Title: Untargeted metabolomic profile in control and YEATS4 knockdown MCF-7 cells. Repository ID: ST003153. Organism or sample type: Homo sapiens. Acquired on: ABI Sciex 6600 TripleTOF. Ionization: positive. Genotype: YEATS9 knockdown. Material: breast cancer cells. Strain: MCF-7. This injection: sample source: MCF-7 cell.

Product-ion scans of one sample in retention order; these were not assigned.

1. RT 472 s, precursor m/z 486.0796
428.060 → 21, 357.091 → 21, 330.082 → 31, 274.075 → 51, 265.079 → 21, 252.081 → 100, 251.305 → 10, 237.028 → 10,
235.009 → 10, 233.055 → 10, 232.046 → 10, 231.051 → 10, 211.017 → 10, 210.014 → 10, 206.063 → 10, 201.776 → 10,
199.112 → 10, 188.063 → 10, 184.076 → 21, 181.066 → 10, 179.030 → 10, 136.064 → 31, 130.053 → 41, 119.014 → 10,
105.894 → 10, 73.966 → 10, 70.066 → 10, 59.050 → 10

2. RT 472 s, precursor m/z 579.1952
579.188 → 37, 561.194 → 55, 504.176 → 55, 450.152 → 55, 375.114 → 55, 360.958 → 18, 308.097 → 18, 304.074 → 100,
288.072 → 18, 274.059 → 18, 258.015 → 18, 245.066 → 18, 240.045 → 18, 231.053 → 37, 229.037 → 74, 213.022 → 18,
211.025 → 18, 206.057 → 18, 201.040 → 18, 184.072 → 37, 177.047 → 18, 161.095 → 18, 160.978 → 37, 131.948 → 18,
129.068 → 37, 110.066 → 18, 86.076 → 18, 42.923 → 18

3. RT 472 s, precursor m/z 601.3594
601.356 → 100, 504.296 → 19, 407.248 → 95, 310.190 → 28, 304.084 → 3, 213.129 → 20, 195.120 → 18, 184.070 → 5,
126.062 → 5, 98.061 → 3, 70.066 → 3

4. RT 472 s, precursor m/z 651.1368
651.140 → 100, 633.120 → 7, 601.370 → 10, 594.110 → 3, 589.102 → 3, 576.097 → 3, 522.095 → 9, 504.305 → 3,
407.248 → 14, 393.040 → 3, 390.204 → 2, 378.038 → 5, 372.731 → 2, 350.125 → 3, 346.058 → 2, 344.025 → 5,
334.029 → 2, 322.222 → 2, 312.069 → 3, 310.192 → 3, 307.899 → 2, 275.965 → 2, 252.137 → 2, 213.129 → 2,
206.980 → 2, 195.124 → 2, 110.073 → 3, 105.988 → 2

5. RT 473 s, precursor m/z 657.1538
657.153 → 100, 651.122 → 33, 537.150 → 11, 528.104 → 16, 522.079 → 11, 353.248 → 5, 350.038 → 5, 336.112 → 5,
332.023 → 5, 329.217 → 5, 318.078 → 5, 315.287 → 5, 312.389 → 5, 311.138 → 5, 303.109 → 5, 282.019 → 5,
280.892 → 5, 278.908 → 5, 274.094 → 5, 266.972 → 5, 237.125 → 5, 234.899 → 5, 220.151 → 5, 204.095 → 5,
184.084 → 11, 177.038 → 5, 147.083 → 5, 72.082 → 11

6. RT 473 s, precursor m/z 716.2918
657.167 → 19, 600.285 → 9, 596.274 → 9, 591.964 → 9, 588.107 → 9, 562.150 → 9, 558.149 → 9, 484.290 → 9,
478.361 → 9, 450.688 → 9, 443.707 → 19, 395.725 → 9, 345.708 → 9, 323.389 → 9, 214.092 → 9, 204.093 → 9,
199.112 → 9, 195.079 → 9, 184.082 → 19, 180.094 → 100, 165.042 → 9, 145.038 → 9, 134.023 → 9, 129.106 → 9,
86.100 → 9, 72.080 → 9, 70.070 → 9, 46.998 → 9

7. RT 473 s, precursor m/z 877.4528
716.436 → 100, 635.173 → 100, 619.642 → 50, 616.916 → 50, 615.095 → 50, 607.015 → 50, 604.905 → 50, 594.333 → 50,
589.355 → 100, 589.208 → 50, 587.326 → 50, 583.752 → 50, 568.874 → 100, 548.190 → 50, 503.983 → 50, 471.269 → 50,
455.190 → 50, 448.227 → 50, 412.218 → 50, 409.659 → 50, 404.855 → 50, 321.967 → 50, 320.034 → 50, 311.304 → 50,
309.146 → 50, 242.114 → 50, 184.082 → 100, 180.086 → 50

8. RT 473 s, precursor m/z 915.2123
719.652 → 8, 719.181 → 4, 712.117 → 79, 691.115 → 4, 659.385 → 4, 558.305 → 4, 497.245 → 4, 496.077 → 4,
454.893 → 4, 442.223 → 4, 439.228 → 4, 331.199 → 4, 320.192 → 4, 309.032 → 4, 308.097 → 100, 303.712 → 4,
301.765 → 4, 293.368 → 4, 266.148 → 4, 235.186 → 4, 231.139 → 4, 227.269 → 4, 204.097 → 8, 184.080 → 4,
179.045 → 4, 178.900 → 4, 120.083 → 12, 70.067 → 8

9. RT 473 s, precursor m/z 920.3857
920.387 → 100, 915.609 → 12, 915.273 → 12, 902.402 → 12, 758.354 → 23, 731.303 → 12, 712.124 → 18, 613.180 → 18,
546.230 → 12, 528.208 → 71, 393.180 → 18, 366.156 → 12, 360.322 → 6, 357.152 → 23, 340.118 → 6, 339.139 → 6,
321.103 → 6, 308.099 → 18, 298.112 → 18, 297.130 → 6, 296.094 → 6, 294.189 → 6, 270.107 → 6, 215.930 → 6,
204.099 → 18, 190.092 → 12, 184.074 → 12, 138.065 → 12

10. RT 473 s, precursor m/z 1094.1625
1094.164 → 100, 920.370 → 7, 915.805 → 5, 915.643 → 3, 915.464 → 3, 915.299 → 2, 915.001 → 2, 902.368 → 3,
893.045 → 2, 889.592 → 2, 752.968 → 2, 745.164 → 2, 711.213 → 2, 630.340 → 2, 620.429 → 2, 614.162 → 2,
613.180 → 3, 600.289 → 2, 528.214 → 5, 393.163 → 2, 368.750 → 2, 367.144 → 2, 366.148 → 3, 357.163 → 2,
345.930 → 2, 342.834 → 2, 216.172 → 2, 184.085 → 3

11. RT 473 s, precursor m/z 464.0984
343.045 → 3, 252.081 → 100, 234.079 → 4, 206.079 → 3, 192.060 → 3, 162.076 → 4, 136.066 → 3

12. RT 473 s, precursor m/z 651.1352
651.132 → 100, 649.129 → 5, 633.127 → 7, 522.098 → 21, 466.048 → 2, 429.038 → 2, 420.038 → 2, 399.149 → 2,
394.049 → 2, 378.010 → 2, 373.135 → 2, 372.115 → 2, 353.163 → 5, 344.056 → 2, 315.180 → 5, 313.341 → 2,
312.056 → 2, 252.085 → 10, 234.036 → 2, 230.129 → 2, 228.091 → 2, 226.130 → 5, 203.940 → 2, 140.047 → 2,
136.064 → 2, 71.894 → 2, 70.069 → 5, 67.970 → 2

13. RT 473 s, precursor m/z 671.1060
653.102 → 60, 651.139 → 100, 596.081 → 40, 467.123 → 40, 404.024 → 40, 398.007 → 80, 379.975 → 20, 378.013 → 20,
377.276 → 20, 373.170 → 20, 368.216 → 40, 366.016 → 60, 362.899 → 20, 359.901 → 20, 341.153 → 20, 338.099 → 20,
322.959 → 60, 322.028 → 20, 315.716 → 20, 302.982 → 20, 278.005 → 40, 271.962 → 20, 268.897 → 20, 268.167 → 20,
215.848 → 20, 209.210 → 40, 206.065 → 20, 184.068 → 20

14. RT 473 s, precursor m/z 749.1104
671.129 → 8, 651.125 → 100, 578.359 → 8, 522.069 → 8, 476.878 → 4, 421.280 → 4, 411.864 → 4, 404.419 → 4,
404.015 → 4, 398.012 → 8, 394.167 → 4, 389.108 → 4, 370.225 → 4, 357.022 → 4, 283.141 → 4, 266.749 → 4,
245.143 → 4, 232.969 → 4, 224.152 → 4, 219.118 → 4, 216.079 → 4, 204.097 → 4, 189.949 → 4, 189.071 → 4,
184.078 → 8, 183.152 → 8, 167.123 → 4, 70.067 → 8

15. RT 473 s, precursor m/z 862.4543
789.402 → 50, 696.341 → 50, 666.996 → 25, 651.143 → 100, 643.345 → 25, 613.155 → 25, 610.836 → 25, 599.813 → 25,
554.320 → 25, 535.910 → 25, 516.970 → 50, 486.259 → 25, 485.243 → 50, 460.666 → 25, 419.261 → 25, 417.174 → 25,
395.652 → 25, 343.175 → 50, 340.971 → 50, 326.126 → 25, 325.165 → 25, 298.253 → 25, 296.796 → 25, 280.322 → 25,
270.166 → 25, 201.916 → 25, 184.084 → 75, 70.066 → 25

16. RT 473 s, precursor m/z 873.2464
855.228 → 100, 837.215 → 29, 787.405 → 29, 744.167 → 29, 726.200 → 29, 614.186 → 29, 613.201 → 29, 611.177 → 29,
599.335 → 29, 586.342 → 14, 578.552 → 14, 551.161 → 14, 547.765 → 14, 513.298 → 14, 492.134 → 29, 484.129 → 14,
479.770 → 14, 475.225 → 14, 475.108 → 14, 452.971 → 14, 369.714 → 14, 369.177 → 14, 367.149 → 14, 351.191 → 14,
343.167 → 14, 324.218 → 14, 280.311 → 14, 184.080 → 29

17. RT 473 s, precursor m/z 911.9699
911.959 → 67, 876.949 → 67, 873.291 → 100, 873.100 → 67, 869.888 → 67, 855.224 → 67, 796.732 → 67, 796.081 → 67,
691.122 → 67, 508.007 → 33, 499.679 → 33, 470.229 → 33, 459.232 → 33, 449.198 → 33, 417.157 → 33, 412.743 → 33,
404.128 → 33, 403.191 → 67, 394.337 → 33, 386.103 → 33, 372.446 → 33, 366.148 → 33, 321.151 → 33, 308.116 → 67,
301.912 → 33, 289.926 → 33, 184.085 → 67, 72.081 → 67

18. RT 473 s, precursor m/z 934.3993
934.403 → 100, 808.057 → 2, 796.755 → 2, 772.346 → 6, 731.284 → 2, 723.359 → 2, 713.058 → 2, 710.407 → 2,
694.384 → 4, 654.989 → 2, 549.269 → 2, 546.246 → 2, 542.485 → 2, 528.221 → 14, 503.255 → 2, 485.141 → 2,
484.068 → 2, 429.230 → 4, 407.199 → 8, 366.164 → 2, 321.100 → 2, 305.708 → 2, 275.219 → 2, 254.900 → 2,
204.097 → 6, 184.082 → 2, 179.063 → 2, 136.079 → 4

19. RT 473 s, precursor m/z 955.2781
955.271 → 25, 934.394 → 22, 875.148 → 10, 852.140 → 10, 851.812 → 13, 827.800 → 10, 804.446 → 10, 785.773 → 30,
785.446 → 100, 785.096 → 51, 756.091 → 21, 755.751 → 37, 755.415 → 87, 738.068 → 16, 737.744 → 13, 732.413 → 13,
732.075 → 16, 731.736 → 21, 709.411 → 10, 709.063 → 28, 708.738 → 55, 676.375 → 10, 676.035 → 33, 675.710 → 39,
652.033 → 13, 620.366 → 6, 528.204 → 6, 72.085 → 13

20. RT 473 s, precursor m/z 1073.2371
1073.238 → 100, 1071.586 → 7, 1057.788 → 7, 1057.596 → 7, 1057.390 → 13, 1055.211 → 5, 1032.188 → 3, 1031.971 → 5,
1031.746 → 3, 1017.575 → 3, 1003.556 → 3, 974.234 → 3, 955.801 → 3, 955.658 → 5, 955.519 → 5, 955.406 → 7,
955.267 → 3, 944.184 → 7, 785.115 → 3, 755.755 → 7, 737.732 → 3, 708.723 → 5, 664.208 → 3, 646.196 → 7,
566.209 → 3, 552.313 → 3, 464.154 → 5, 234.275 → 3

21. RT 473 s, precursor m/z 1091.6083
1091.613 → 39, 1089.928 → 6, 1073.229 → 100, 1071.595 → 6, 1053.824 → 6, 1053.632 → 6, 1046.655 → 3, 1007.683 → 3,
1004.553 → 3, 955.880 → 3, 955.775 → 6, 955.662 → 6, 955.532 → 6, 955.410 → 9, 955.289 → 6, 843.293 → 3,
573.260 → 3, 566.209 → 3, 522.326 → 3, 520.003 → 3, 423.212 → 3, 367.138 → 3, 366.134 → 3, 357.253 → 3,
246.035 → 3, 236.749 → 3, 223.265 → 3, 217.064 → 3

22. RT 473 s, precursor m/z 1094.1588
1094.168 → 72, 1092.323 → 5, 1092.184 → 46, 1092.035 → 90, 1091.896 → 100, 1091.766 → 37, 1091.594 → 11, 1091.459 → 5,
1089.199 → 5, 784.305 → 3, 726.416 → 3, 717.264 → 3, 709.610 → 3, 622.899 → 3, 613.159 → 3, 603.875 → 3,
601.022 → 3, 542.237 → 5, 531.216 → 3, 528.828 → 3, 527.394 → 3, 513.260 → 3, 409.813 → 3, 393.461 → 3,
294.191 → 3, 282.114 → 3, 195.130 → 3, 134.963 → 3

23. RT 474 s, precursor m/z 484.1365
466.124 → 15, 456.684 → 15, 409.088 → 30, 365.882 → 15, 355.094 → 100, 354.057 → 15, 308.104 → 30, 285.224 → 15,
282.997 → 15, 281.059 → 15, 235.760 → 15, 235.037 → 45, 231.053 → 74, 221.099 → 15, 216.881 → 15, 211.035 → 30,
209.011 → 30, 199.076 → 15, 179.052 → 15, 177.042 → 45, 174.853 → 15, 162.040 → 30, 147.056 → 15, 145.060 → 15,
131.057 → 15, 130.060 → 15, 124.972 → 15, 59.049 → 15

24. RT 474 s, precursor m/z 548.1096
530.002 → 40, 486.123 → 40, 450.050 → 20, 438.183 → 20, 437.171 → 40, 433.012 → 20, 432.038 → 20, 428.052 → 80,
419.114 → 20, 413.071 → 20, 410.032 → 20, 395.052 → 20, 357.088 → 20, 355.070 → 20, 340.250 → 20, 334.062 → 20,
331.066 → 20, 330.067 → 40, 315.107 → 20, 314.975 → 20, 267.105 → 20, 231.055 → 20, 217.008 → 20, 209.007 → 20,
185.080 → 40, 184.082 → 40, 176.995 → 20, 136.069 → 100

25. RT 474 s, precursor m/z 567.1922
550.142 → 17, 492.125 → 17, 438.112 → 17, 308.104 → 100, 263.028 → 9, 262.069 → 9, 260.089 → 17, 259.054 → 9,
245.064 → 9, 243.042 → 17, 242.079 → 9, 239.958 → 9, 233.070 → 17, 232.894 → 9, 228.142 → 9, 208.854 → 9,
205.080 → 9, 184.078 → 9, 179.058 → 91, 177.036 → 17, 162.031 → 17, 153.168 → 9, 147.078 → 9, 131.049 → 26,
130.050 → 17, 126.055 → 9, 84.045 → 9, 70.066 → 9

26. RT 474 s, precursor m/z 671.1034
671.096 → 100, 596.078 → 24, 542.155 → 24, 542.047 → 16, 468.268 → 16, 397.996 → 40, 366.019 → 16, 364.010 → 8,
356.146 → 8, 355.097 → 8, 322.959 → 8, 321.032 → 8, 320.003 → 8, 308.106 → 8, 268.946 → 16, 263.062 → 8,
260.214 → 8, 242.081 → 8, 235.031 → 8, 233.063 → 8, 231.045 → 8, 211.141 → 8, 184.074 → 8, 169.903 → 8,
134.029 → 8, 95.949 → 8, 70.063 → 8, 61.039 → 8

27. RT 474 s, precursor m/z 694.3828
671.089 → 46, 651.380 → 31, 632.384 → 31, 474.193 → 15, 472.209 → 15, 456.942 → 15, 406.236 → 15, 396.819 → 15,
388.166 → 46, 387.175 → 62, 381.285 → 31, 365.699 → 15, 340.180 → 15, 317.134 → 15, 316.123 → 100, 302.698 → 15,
289.125 → 15, 288.127 → 31, 245.081 → 31, 227.071 → 15, 213.125 → 15, 184.078 → 31, 144.072 → 31, 110.889 → 15,
88.040 → 31, 76.983 → 15, 70.067 → 31, 44.050 → 15

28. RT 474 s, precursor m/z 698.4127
698.419 → 89, 650.451 → 10, 648.148 → 10, 640.276 → 10, 630.308 → 10, 625.283 → 10, 601.360 → 21, 587.183 → 10,
564.084 → 10, 561.254 → 10, 504.296 → 100, 489.453 → 10, 485.076 → 10, 460.298 → 10, 456.384 → 10, 446.289 → 10,
407.239 → 21, 387.150 → 10, 369.147 → 10, 363.255 → 10, 316.121 → 10, 313.754 → 10, 310.189 → 21, 288.155 → 10,
259.770 → 10, 221.084 → 10, 86.072 → 10, 70.069 → 10

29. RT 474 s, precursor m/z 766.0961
674.337 → 67, 644.051 → 100, 634.393 → 67, 626.014 → 100, 533.109 → 33, 530.011 → 100, 521.270 → 33, 505.075 → 33,
504.311 → 67, 499.931 → 33, 490.969 → 33, 434.381 → 33, 432.006 → 33, 394.951 → 33, 384.682 → 33, 369.963 → 33,
366.204 → 33, 330.072 → 67, 315.259 → 33, 296.963 → 33, 259.118 → 33, 232.095 → 33, 215.208 → 33, 200.115 → 33,
185.092 → 33, 184.078 → 33, 113.136 → 67, 86.099 → 33

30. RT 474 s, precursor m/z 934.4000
934.398 → 100, 912.494 → 4, 772.338 → 11, 688.199 → 4, 682.360 → 2, 669.695 → 2, 653.027 → 2, 627.605 → 2,
626.000 → 2, 613.152 → 2, 610.267 → 2, 608.203 → 2, 583.056 → 2, 552.254 → 2, 528.224 → 16, 484.148 → 2,
407.199 → 6, 367.154 → 2, 366.167 → 2, 363.984 → 2, 333.733 → 2, 318.773 → 2, 311.381 → 2, 287.119 → 2,
204.103 → 4, 186.091 → 2, 168.070 → 4, 40.963 → 2

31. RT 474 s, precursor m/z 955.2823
955.293 → 21, 934.390 → 66, 852.468 → 21, 851.471 → 28, 828.467 → 21, 804.115 → 21, 785.769 → 35, 785.438 → 54,
785.096 → 42, 756.083 → 35, 755.747 → 100, 755.419 → 58, 749.424 → 14, 738.416 → 14, 738.076 → 28, 737.740 → 21,
732.398 → 21, 709.385 → 21, 709.067 → 59, 708.738 → 28, 676.378 → 14, 676.046 → 21, 675.702 → 21, 670.387 → 14,
652.381 → 14, 200.111 → 21, 184.085 → 14, 72.079 → 21

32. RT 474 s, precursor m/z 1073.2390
1073.243 → 100, 1063.106 → 3, 1057.998 → 3, 1057.769 → 5, 1057.605 → 8, 1057.381 → 8, 1055.252 → 3, 1054.025 → 5,
1046.373 → 3, 1031.773 → 5, 1018.144 → 3, 1017.768 → 3, 1017.557 → 3, 955.906 → 3, 955.775 → 5, 955.641 → 6,
955.515 → 3, 955.410 → 3, 955.263 → 5, 944.193 → 6, 785.450 → 3, 785.100 → 3, 755.423 → 3, 737.748 → 3,
732.402 → 3, 646.186 → 6, 566.212 → 5, 330.077 → 3

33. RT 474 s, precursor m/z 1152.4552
1152.447 → 7, 1135.431 → 38, 1073.243 → 14, 973.365 → 36, 955.410 → 2, 812.329 → 2, 811.316 → 58, 775.270 → 2,
649.247 → 94, 613.214 → 3, 487.186 → 100, 325.122 → 77, 289.110 → 3, 163.062 → 5, 145.052 → 4

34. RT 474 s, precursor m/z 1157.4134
1157.410 → 100, 1153.827 → 1, 1152.652 → 1, 1152.490 → 2, 1135.426 → 6, 973.361 → 3, 811.316 → 9, 649.229 → 8,
613.197 → 1, 519.991 → 1, 518.585 → 1, 501.424 → 1, 493.372 → 1, 490.190 → 1, 487.189 → 8, 487.016 → 1,
485.671 → 1, 484.117 → 1, 383.173 → 1, 352.883 → 1, 327.132 → 1, 325.130 → 11, 289.103 → 1, 207.255 → 1,
206.897 → 1, 205.128 → 1, 163.058 → 1, 100.972 → 1

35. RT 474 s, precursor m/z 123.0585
123.058 → 28, 121.043 → 3, 106.033 → 3, 96.047 → 9, 95.056 → 3, 94.002 → 3, 82.029 → 3, 80.053 → 100,
79.047 → 3, 78.039 → 41, 75.931 → 3, 71.947 → 3, 68.050 → 3, 65.936 → 3, 64.929 → 3, 64.054 → 3,
61.018 → 3, 58.919 → 3, 57.030 → 3, 53.041 → 16, 52.018 → 3, 47.976 → 3, 46.953 → 3, 44.907 → 3,
43.925 → 3, 42.033 → 13, 41.028 → 9, 40.041 → 3

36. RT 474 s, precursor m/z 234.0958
123.058 → 100, 106.031 → 5, 84.046 → 12, 83.038 → 3, 80.050 → 8, 56.050 → 12

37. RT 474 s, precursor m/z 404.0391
370.826 → 4, 325.140 → 4, 293.748 → 4, 292.757 → 4, 281.939 → 4, 275.084 → 4, 269.006 → 3, 266.706 → 3,
231.043 → 4, 217.938 → 4, 195.052 → 7, 184.084 → 4, 150.062 → 4, 133.063 → 4, 123.060 → 100, 120.964 → 4,
112.055 → 52, 104.115 → 4, 97.033 → 7, 95.022 → 4, 94.047 → 4, 84.046 → 11, 83.036 → 7, 80.050 → 7,
70.070 → 4, 57.035 → 4, 56.048 → 7, 49.979 → 7

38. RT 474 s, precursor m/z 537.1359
517.133 → 5, 509.038 → 5, 508.017 → 27, 464.154 → 5, 438.168 → 5, 437.172 → 38, 428.052 → 25, 419.111 → 5,
416.050 → 5, 410.041 → 8, 339.098 → 3, 335.103 → 3, 334.137 → 3, 330.065 → 3, 312.071 → 3, 306.082 → 3,
294.112 → 5, 293.110 → 8, 282.059 → 5, 281.057 → 5, 261.137 → 5, 177.040 → 8, 175.058 → 3, 159.065 → 5,
137.069 → 3, 136.066 → 100, 130.055 → 8, 112.049 → 3

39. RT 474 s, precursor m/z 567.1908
549.978 → 22, 508.024 → 32, 492.150 → 22, 438.142 → 32, 437.160 → 32, 428.052 → 43, 335.088 → 22, 311.252 → 11,
308.099 → 100, 306.090 → 22, 293.113 → 11, 288.046 → 11, 282.071 → 11, 261.147 → 11, 260.089 → 22, 246.090 → 11,
233.066 → 22, 227.048 → 22, 212.063 → 11, 197.173 → 11, 179.052 → 63, 177.034 → 11, 144.065 → 11, 143.119 → 11,
136.069 → 32, 133.066 → 22, 131.047 → 11, 130.050 → 11

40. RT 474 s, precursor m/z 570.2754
570.276 → 59, 423.088 → 19, 408.207 → 29, 392.715 → 10, 372.191 → 10, 369.788 → 10, 356.075 → 10, 318.146 → 10,
308.107 → 10, 288.175 → 10, 270.167 → 10, 246.150 → 100, 231.055 → 10, 211.041 → 10, 207.069 → 10, 185.101 → 10,
184.076 → 10, 179.011 → 10, 177.040 → 10, 171.125 → 10, 156.159 → 10, 145.055 → 10, 130.055 → 10, 97.029 → 10,
88.004 → 10, 85.037 → 10, 84.047 → 19, 53.027 → 10

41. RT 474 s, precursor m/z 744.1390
622.062 → 52, 604.048 → 100, 570.276 → 3, 524.066 → 5, 508.020 → 45, 506.074 → 5, 490.023 → 13, 468.987 → 3,
410.049 → 9, 330.075 → 3, 232.095 → 11, 136.062 → 19

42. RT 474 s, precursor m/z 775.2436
757.244 → 28, 744.087 → 19, 739.241 → 19, 721.225 → 19, 646.218 → 19, 622.048 → 28, 613.190 → 28, 604.055 → 100,
550.156 → 37, 508.033 → 28, 484.142 → 46, 410.220 → 9, 410.035 → 19, 355.102 → 9, 286.072 → 9, 274.115 → 9,
258.074 → 9, 238.092 → 9, 232.804 → 9, 226.086 → 19, 204.121 → 9, 200.083 → 9, 141.153 → 9, 136.067 → 28,
133.024 → 9, 86.098 → 19, 72.082 → 9, 70.066 → 19

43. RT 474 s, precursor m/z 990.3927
973.339 → 14, 811.313 → 35, 649.258 → 38, 635.354 → 7, 635.152 → 14, 613.184 → 7, 582.246 → 7, 550.133 → 14,
530.704 → 7, 504.810 → 7, 504.211 → 28, 487.183 → 100, 485.677 → 7, 484.136 → 7, 451.154 → 7, 421.119 → 7,
417.220 → 7, 327.903 → 7, 325.120 → 86, 325.011 → 7, 324.130 → 7, 321.128 → 7, 289.123 → 7, 271.087 → 7,
265.784 → 7, 197.106 → 7, 179.148 → 7, 163.067 → 14

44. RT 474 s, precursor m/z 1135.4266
1097.183 → 8, 1037.560 → 8, 990.775 → 8, 990.559 → 8, 990.143 → 8, 983.155 → 8, 975.432 → 8, 973.361 → 15,
932.647 → 8, 891.727 → 8, 811.301 → 23, 808.769 → 8, 775.314 → 8, 744.397 → 8, 717.253 → 8, 701.394 → 8,
649.230 → 61, 637.342 → 8, 618.184 → 8, 613.152 → 8, 553.619 → 8, 487.193 → 94, 451.148 → 8, 412.789 → 8,
348.121 → 8, 325.127 → 100, 186.047 → 8, 145.052 → 8

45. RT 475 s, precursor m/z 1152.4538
1152.467 → 5, 1135.417 → 25, 973.361 → 26, 811.309 → 63, 649.244 → 77, 613.218 → 2, 487.190 → 100, 325.127 → 67,
289.106 → 3, 163.065 → 5, 145.055 → 2

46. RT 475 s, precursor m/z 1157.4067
1157.420 → 100, 1153.832 → 1, 1152.419 → 1, 1135.422 → 4, 973.370 → 6, 811.313 → 11, 649.244 → 13, 613.222 → 1,
488.177 → 1, 487.183 → 11, 325.125 → 11, 163.062 → 1, 145.055 → 1

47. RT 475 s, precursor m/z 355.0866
343.673 → 50, 310.170 → 50, 297.009 → 50, 281.331 → 50, 264.190 → 43, 260.196 → 43, 259.195 → 43, 254.295 → 50,
254.089 → 43, 253.046 → 43, 252.034 → 43, 251.784 → 43, 250.235 → 43, 248.235 → 43, 241.950 → 43, 240.304 → 43,
238.786 → 43, 236.935 → 43, 235.031 → 43, 234.917 → 100, 177.040 → 50, 163.047 → 50, 144.064 → 50, 140.093 → 50,
133.989 → 50, 124.017 → 50, 84.048 → 50, 77.015 → 50

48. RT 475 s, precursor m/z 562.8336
562.830 → 100, 553.821 → 50, 481.298 → 50, 463.304 → 50, 410.043 → 50, 348.085 → 50, 341.194 → 50, 270.120 → 25,
269.117 → 25, 258.044 → 25, 252.103 → 25, 247.141 → 25, 245.048 → 25, 240.106 → 25, 225.161 → 25, 223.116 → 25,
204.095 → 25, 194.824 → 25, 184.091 → 25, 171.114 → 25, 158.842 → 25, 140.064 → 25, 136.064 → 75, 129.110 → 75,
86.099 → 50, 85.027 → 25, 84.086 → 25, 70.072 → 25

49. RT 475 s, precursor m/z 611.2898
607.081 → 43, 606.838 → 23, 602.584 → 18, 590.878 → 23, 575.322 → 18, 575.072 → 93, 574.823 → 100, 574.573 → 45,
570.676 → 18, 570.347 → 14, 458.202 → 14, 356.083 → 23, 355.078 → 14, 329.159 → 43, 318.143 → 41, 258.112 → 32,
240.108 → 93, 212.108 → 18, 198.092 → 14, 184.078 → 39, 173.094 → 14, 130.049 → 39, 129.070 → 77, 112.043 → 55,
102.058 → 31, 101.072 → 42, 84.046 → 37, 60.046 → 18

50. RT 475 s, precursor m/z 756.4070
756.416 → 100, 729.742 → 20, 729.420 → 29, 729.086 → 29, 727.375 → 20, 706.077 → 20, 705.748 → 20, 705.393 → 29,
663.922 → 20, 662.699 → 20, 662.395 → 20, 611.844 → 20, 611.584 → 39, 611.351 → 29, 606.835 → 20, 602.829 → 20,
590.861 → 29, 579.333 → 29, 575.069 → 20, 574.830 → 20, 574.570 → 29, 546.312 → 20, 258.105 → 10, 244.095 → 10,
240.104 → 20, 184.076 → 29, 130.053 → 20, 70.064 → 29

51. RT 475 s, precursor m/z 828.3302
792.157 → 12, 611.333 → 6, 576.839 → 6, 574.813 → 6, 535.718 → 6, 522.661 → 6, 504.747 → 6, 487.193 → 18,
474.218 → 6, 465.994 → 6, 401.998 → 6, 396.738 → 6, 383.225 → 6, 375.384 → 6, 370.685 → 6, 348.103 → 6,
339.038 → 6, 336.058 → 6, 325.135 → 100, 318.896 → 6, 289.120 → 6, 262.133 → 6, 238.910 → 6, 204.057 → 6,
184.076 → 6, 163.060 → 18, 145.057 → 12, 85.033 → 12
